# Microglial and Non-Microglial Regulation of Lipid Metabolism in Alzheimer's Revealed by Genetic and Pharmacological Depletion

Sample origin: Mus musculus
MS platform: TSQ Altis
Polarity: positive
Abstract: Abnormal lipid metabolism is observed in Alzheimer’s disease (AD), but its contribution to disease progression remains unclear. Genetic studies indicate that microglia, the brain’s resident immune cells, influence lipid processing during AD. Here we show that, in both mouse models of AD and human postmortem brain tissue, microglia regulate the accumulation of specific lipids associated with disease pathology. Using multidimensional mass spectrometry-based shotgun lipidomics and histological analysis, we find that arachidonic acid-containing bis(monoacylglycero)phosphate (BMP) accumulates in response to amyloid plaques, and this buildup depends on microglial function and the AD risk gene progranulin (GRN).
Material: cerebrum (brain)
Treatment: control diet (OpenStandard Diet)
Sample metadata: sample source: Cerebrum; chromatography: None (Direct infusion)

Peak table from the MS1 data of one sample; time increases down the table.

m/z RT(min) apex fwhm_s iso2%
890.9 0.12 1.0e5 3 -
636.9 0.21 1.3e5 7 -
611.6 0.21 9.1e4 6 -
672.5 0.28 9.6e4 4 -
666.7 0.29 1.1e5 4 -
611.8 0.36 1.2e5 6 -
610.5 0.49 1.3e5 26 -
646.0 0.52 1.3e5 4 -
620.1 0.52 8.2e4 4 -
608.7 0.68 1.3e5 15 -
601.9 0.75 8.7e4 7 -
612.5 0.79 1.2e5 10 -
634.0 0.82 1.1e5 8 -
638.0 0.84 1.2e5 21 -
639.7 1.14 1.1e5 9 -
644.0 1.16 9.3e4 10 -
644.7 1.18 1.0e5 6 -
678.7 1.35 1.2e5 10 -
640.6 1.38 1.3e5 28 -
636.7 1.60 1.2e5 14 -
910.2 1.67 1.2e5 9 -
608.4 1.72 8.8e4 7 -
656.0 1.74 1.1e5 7 -
640.9 1.76 1.2e5 5 -
638.1 1.76 1.1e5 6 -
663.8 1.76 1.0e5 7 -
611.9 1.76 1.0e5 6 -
672.2 1.78 9.5e4 6 -
631.2 1.83 2.6e4 2 -
698.0 1.83 2.5e4 5 -
870.3 1.84 2.6e4 4 -
830.2 1.84 2.4e4 8 -
936.2 1.84 1.4e4 5 -
696.6 1.86 5.4e4 7 -
671.2 1.86 2.1e4 4 -
968.5 1.86 1.5e4 6 -
653.5 1.87 4.6e4 7 -
980.5 1.87 1.7e4 4 -
912.2 1.87 1.3e4 4 -
898.0 1.87 8.1e3 6 -
636.4 1.88 2.7e4 6 -
641.3 1.88 2.3e4 4 -
866.3 1.88 2.2e4 5 -
699.1 1.88 2.0e4 6 -
889.3 1.88 1.9e4 6 -
656.8 1.88 1.5e4 5 -
970.7 1.88 1.2e4 6 -
924.4 1.88 1.0e4 5 -
979.4 1.88 9.5e3 6 -
690.4 1.90 8.3e4 8 -
710.2 1.90 3.0e4 6 -
914.4 1.90 1.6e4 5 -
609.2 1.90 1.5e4 8 -
638.2 1.91 3.3e4 5 -
667.6 1.91 2.9e4 6 -
823.1 1.91 2.4e4 4 -
865.4 1.91 2.0e4 6 -
626.1 1.91 2.0e4 6 -
705.4 1.91 1.9e4 5 -
695.9 1.91 1.8e4 6 -
992.4 1.91 1.6e4 5 -
926.5 1.91 1.5e4 7 -
895.3 1.91 1.3e4 4 -
987.3 1.91 5.1e3 5 -
671.5 1.92 3.0e4 6 -
670.1 1.92 2.8e4 2 -
961.4 1.92 2.5e4 6 -
877.5 1.92 1.5e4 8 -
862.1 1.92 1.4e4 3 -
613.2 1.92 1.1e4 4 -
971.8 1.92 9.2e3 5 -
996.9 1.92 8.8e3 6 -
959.4 1.94 2.2e4 4 -
899.7 1.94 1.8e4 4 -
980.3 1.94 9.5e3 2 -
624.2 1.95 5.1e4 7 -
698.1 1.95 2.3e4 4 -
607.3 1.95 2.0e4 4 -
905.9 1.95 1.3e4 5 -
999.5 1.95 6.5e3 5 -
714.1 1.96 2.7e4 2 -
658.6 1.96 1.2e4 4 -
849.9 1.98 1.3e4 3 -
